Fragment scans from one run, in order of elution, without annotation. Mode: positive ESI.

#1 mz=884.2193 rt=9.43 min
184.073	21
689.640	2
711.622	7
712.632	6
835.613	11
836.612	11
872.704	100
873.708	96
874.712	4

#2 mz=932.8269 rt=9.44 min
59.063	4
184.073	7
601.514	2
873.707	13
874.712	100
894.686	2
897.781	3

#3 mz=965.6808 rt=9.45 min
116.967	5
195.035	100
905.641	2
965.672	75

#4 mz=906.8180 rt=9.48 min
59.063	12
547.476	4
575.502	62
577.520	11
589.519	16
591.528	5
603.533	53
607.492	100
609.506	6
615.531	2
617.547	6
619.529	2
633.508	24
635.522	38
871.768	25
889.760	14
903.881	2

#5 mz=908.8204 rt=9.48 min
59.063	21
146.983	5
184.076	4
575.503	21
576.505	22
577.514	57
578.532	4
579.526	12
589.496	10
590.524	6
591.492	8
591.524	6
601.524	22
603.530	12
604.539	19
605.540	26
607.489	12
608.497	39
609.499	43
617.510	15
634.517	7
635.518	16
636.528	14
637.527	17
703.661	16
725.643	58
849.630	100
857.739	6
857.775	4
873.771	22
891.752	10
891.795	5
895.698	6
905.832	6
905.872	5

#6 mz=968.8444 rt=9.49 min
184.071	1
195.037	4
239.238	1
284.294	3
302.305	1
401.292	2
532.550	1
540.539	1
550.550	21
553.517	1
566.749	1
568.564	44
578.585	2
596.598	4
711.585	3
712.600	4
712.630	1
774.607	4
872.685	1
894.692	1
908.710	3
919.733	4
933.792	2
950.831	4
950.862	2
951.706	1
968.837	100

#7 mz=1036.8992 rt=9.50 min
264.268	4
427.304	5
574.553	13
592.564	16
610.573	4
620.594	3
1018.858	100

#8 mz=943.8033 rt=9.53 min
59.062	1
116.967	1
184.074	1
195.035	30
196.041	7
197.042	1
599.497	3
600.510	5
602.523	2
604.539	2
606.540	1
615.496	1
616.498	2
618.498	1
628.527	1
629.524	2
630.541	2
644.508	1
644.533	3
645.548	3
646.527	1
646.548	3
648.537	2
749.623	1
769.632	2
844.680	6
883.602	2
885.733	2
894.720	2
894.744	1
908.779	8
923.753	6
925.806	1
926.775	1
926.809	1
943.805	100

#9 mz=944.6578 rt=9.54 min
184.072	7
195.034	3
401.289	2
491.372	8
501.392	4
569.332	3
599.501	13
601.518	7
627.529	5
629.546	4
645.506	2
647.527	2
781.619	4
781.645	3
788.639	2
799.665	6
801.678	3
886.720	100
909.784	25

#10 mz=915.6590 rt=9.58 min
116.968	4
195.036	100
277.217	3
565.475	3
577.514	4
591.492	5
598.486	4
600.506	4
601.517	11
602.519	27
603.530	11
604.534	29
613.492	2
614.482	3
615.495	35
616.496	65
617.507	8
618.514	19
880.742	22
897.755	2
898.752	69
915.656	35

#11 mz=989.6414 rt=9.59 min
195.036	8
217.018	4
795.642	100

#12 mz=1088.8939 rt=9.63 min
622.604	3
626.592	8
628.596	3
640.614	3
644.596	7
646.615	3
835.617	2
894.686	19
1070.890	100
1088.895	63

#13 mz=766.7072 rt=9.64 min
135.117	3
464.380	2
465.391	21
466.397	48
467.400	54
468.411	23
469.413	21
491.407	22
492.412	69
493.418	100
494.427	88
495.431	91
497.441	2
519.438	10
520.442	44
521.448	66
522.459	49
523.461	57
547.472	6
548.473	27
549.478	45
550.490	34
551.492	50
575.497	5
576.504	33
577.508	57
578.520	21
579.522	38
603.538	2
604.534	7
605.537	20
633.570	5
663.627	2
731.651	2
749.653	13
764.223	4

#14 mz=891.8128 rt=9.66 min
573.485	3
574.488	7
575.501	14
576.504	28
577.516	8
578.520	16
590.485	3
591.496	54
592.499	100
593.512	3
594.512	5
601.518	3
602.518	6
603.533	21
604.536	46
617.511	14
618.515	31
619.528	8
620.530	18
856.742	10
874.754	34
888.910	2

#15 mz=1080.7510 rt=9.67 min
184.073	5
886.721	100
1045.871	12
1063.885	6
1080.748	30

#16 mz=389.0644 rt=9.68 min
116.968	29
134.979	5
195.036	100
371.054	18
389.065	6

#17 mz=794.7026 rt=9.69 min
88.077	2
264.268	1
339.290	2
425.403	3
492.413	1
493.408	3
494.419	4
495.430	6
496.436	4
497.442	2
519.429	3
520.441	7
521.445	11
522.449	13
523.455	9
524.461	1
525.469	1
547.466	1
548.469	5
549.476	9
550.479	8
551.483	6
575.490	2
576.496	2
577.508	3
578.513	3
579.502	1
579.522	1
605.537	1
607.556	1
614.627	1
653.544	1
689.646	4
777.679	4
792.140	1
794.702	100

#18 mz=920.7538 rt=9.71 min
465.353	4
467.372	2
491.370	3
493.385	4
575.499	16
577.512	4
601.517	9
603.531	100
604.534	3
605.543	9
619.524	2
620.528	5
621.532	9
631.562	5
735.633	3
757.630	3
764.637	3
775.663	5
885.786	29
903.796	12

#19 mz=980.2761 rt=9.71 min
184.073	1
207.030	1
221.083	5
281.051	7
291.236	2
295.095	1
341.015	4
355.070	9
369.120	1
371.096	1
415.036	2
429.089	13
429.120	1
489.073	1
493.390	1
503.105	12
575.484	2
575.509	3
577.533	1
601.502	2
603.538	15
605.559	2
620.531	1
621.525	3
631.556	1
651.168	1
786.591	6
821.634	2
821.684	1
822.669	7
895.687	2
920.616	1
922.685	2
963.237	2
963.713	2
980.273	100

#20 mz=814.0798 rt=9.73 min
124.998	4
184.073	100
264.270	4
265.271	3
543.458	4
547.468	4
547.494	2
549.486	4
575.507	4
615.617	2
615.640	2
633.633	12
795.684	26
796.649	4
811.100	3

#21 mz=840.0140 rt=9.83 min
88.076	25
89.081	6
184.075	19
524.471	10
548.466	13
549.493	29
550.499	5
551.484	6
552.487	23
552.511	10
554.517	7
565.487	10
566.478	15
566.508	10
578.517	63
579.525	42
580.529	100
599.532	3
608.549	7
656.597	4
656.654	7
774.550	15
780.584	8
780.619	39
792.554	16
821.720	12
822.723	16

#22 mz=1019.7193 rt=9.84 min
116.967	5
195.036	100
825.688	3
1019.722	70

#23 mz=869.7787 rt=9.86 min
237.221	2
243.210	2
261.221	9
262.224	4
263.236	3
311.256	5
312.261	2
317.247	3
337.272	3
547.469	4
548.473	8
569.454	3
570.455	8
571.469	46
572.472	81
573.484	58
574.487	100
575.501	3
576.502	6
595.468	3
596.474	8
597.485	52
598.488	99
599.500	5
600.504	9
602.520	4
834.702	15
852.711	83
866.947	5

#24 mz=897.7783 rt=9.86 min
262.222	4
355.276	4
465.355	5
466.363	5
467.371	13
468.379	8
477.389	5
478.397	5
483.379	4
493.382	6
509.381	5
549.482	6
550.486	16
552.504	14
571.474	6
572.473	11
573.485	10
574.489	15
577.513	7
578.511	17
596.474	4
597.482	22
598.490	59
599.490	100
600.497	94
601.510	54
602.512	45
625.510	7
710.628	5
752.656	4
862.716	7
880.734	76
894.862	4

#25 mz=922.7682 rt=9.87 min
339.284	1
437.360	1
463.374	2
465.361	4
467.372	5
477.394	2
479.405	1
481.348	1
491.372	3
493.384	11
503.407	2
507.368	1
507.399	1
509.382	5
575.501	10
577.514	9
591.493	1
593.510	1
603.534	6
605.540	2
619.527	1
651.540	2
653.551	1
735.628	2
737.656	1
739.646	1
745.596	1
746.617	2
747.608	1
763.669	2
766.646	1
774.661	1
777.681	3
863.641	1
887.801	1
922.763	100

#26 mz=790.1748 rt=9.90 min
184.072	50
184.093	3
185.074	2
491.410	7
519.441	14
523.473	7
547.459	3
547.478	6
575.522	3
577.496	2
605.548	100
787.987	5

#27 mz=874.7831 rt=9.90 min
100.113	19
184.073	69
185.076	13
186.078	5
519.434	8
521.451	9
545.455	3
547.464	13
573.483	10
575.497	10
689.641	100
871.930	3

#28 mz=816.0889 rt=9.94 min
125.001	3
184.073	100
185.078	2
549.490	5
653.659	2
797.684	4

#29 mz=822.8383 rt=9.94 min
520.442	4
521.446	10
522.449	15
523.457	24
524.463	20
525.467	11
547.468	9
548.470	35
549.476	80
550.479	100
551.483	66
574.492	4
575.492	13
576.493	24
577.501	26
578.510	15
579.513	12
805.706	15

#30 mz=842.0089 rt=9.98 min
124.997	5
184.073	100
185.077	4
215.182	3
233.181	2
521.464	4
522.462	5
531.514	5
543.432	8
543.452	4
545.447	16
547.464	19
547.496	10
549.484	5
569.446	5
569.464	14
571.473	41
573.461	3
573.485	22
573.514	5
575.501	59
577.522	9
599.497	3
601.508	11
658.667	7
751.604	3
823.716	3
823.736	13
824.672	13
824.723	3
825.708	19
838.970	6

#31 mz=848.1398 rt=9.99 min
263.236	2
546.459	5
547.465	16
548.472	35
549.478	53
550.481	45
551.491	10
552.495	6
572.474	4
573.482	17
574.489	56
575.493	100
576.496	89
577.506	5
578.511	3
600.503	3
601.510	7
602.513	10
603.524	6
604.528	6
812.707	5
830.719	29

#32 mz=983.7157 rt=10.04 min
116.968	4
184.074	5
195.035	100
788.632	6
789.613	44
789.715	3
901.720	18
983.718	84

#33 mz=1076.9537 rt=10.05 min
264.268	8
612.604	7
614.619	2
630.615	15
631.618	5
632.628	8
648.622	2
650.639	6
1058.924	100

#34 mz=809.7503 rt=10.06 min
59.063	44
211.206	6
219.208	4
237.221	11
239.243	7
313.269	6
495.442	35
508.445	9
509.437	5
510.449	10
511.463	7
521.451	74
522.449	5
523.463	75
524.456	6
535.464	15
536.472	32
537.475	35
538.481	39
548.462	13
549.480	100
550.460	6
550.486	19
551.493	29
552.493	10
552.508	4
562.490	12
563.495	17
564.498	15
565.511	9
566.514	5
577.516	30
578.529	5
629.601	13
750.574	7
791.652	4

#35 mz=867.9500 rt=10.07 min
88.077	83
89.079	16
90.083	18
523.456	19
552.496	100
567.534	30
577.530	31
578.518	56
579.508	10
580.496	20
580.516	82
585.500	10
593.498	62
594.525	21
796.735	24
808.595	24
832.754	37
850.718	56
850.730	25
850.787	12

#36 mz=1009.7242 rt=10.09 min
116.969	4
184.074	6
195.036	100
815.699	32
949.655	2
1009.731	50

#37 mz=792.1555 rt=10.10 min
184.069	6
264.266	8
495.452	10
519.423	7
521.452	100
547.468	43
549.479	22
549.500	4
575.497	17
606.535	11
606.548	19
607.553	57
774.736	13
774.781	9

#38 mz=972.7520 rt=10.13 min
116.967	5
144.102	9
195.035	100
196.038	13
912.724	2
955.668	4

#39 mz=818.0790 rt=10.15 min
184.072	100
186.074	6
521.463	8
547.470	43
573.488	3
575.496	6

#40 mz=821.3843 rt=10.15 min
237.220	4
521.454	31
522.457	35
523.469	11
524.472	14
547.468	68
548.471	74
549.482	100
550.486	92
575.500	32
576.503	46
577.514	8
578.518	12
604.534	2
804.710	8
819.096	3

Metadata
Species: Mus musculus
Sample: method: QTOF positive mode; material: sciatic nerve; genotype: wild type; time: 36 weeks of age; strain: BTBR; treatment: control diet
Project: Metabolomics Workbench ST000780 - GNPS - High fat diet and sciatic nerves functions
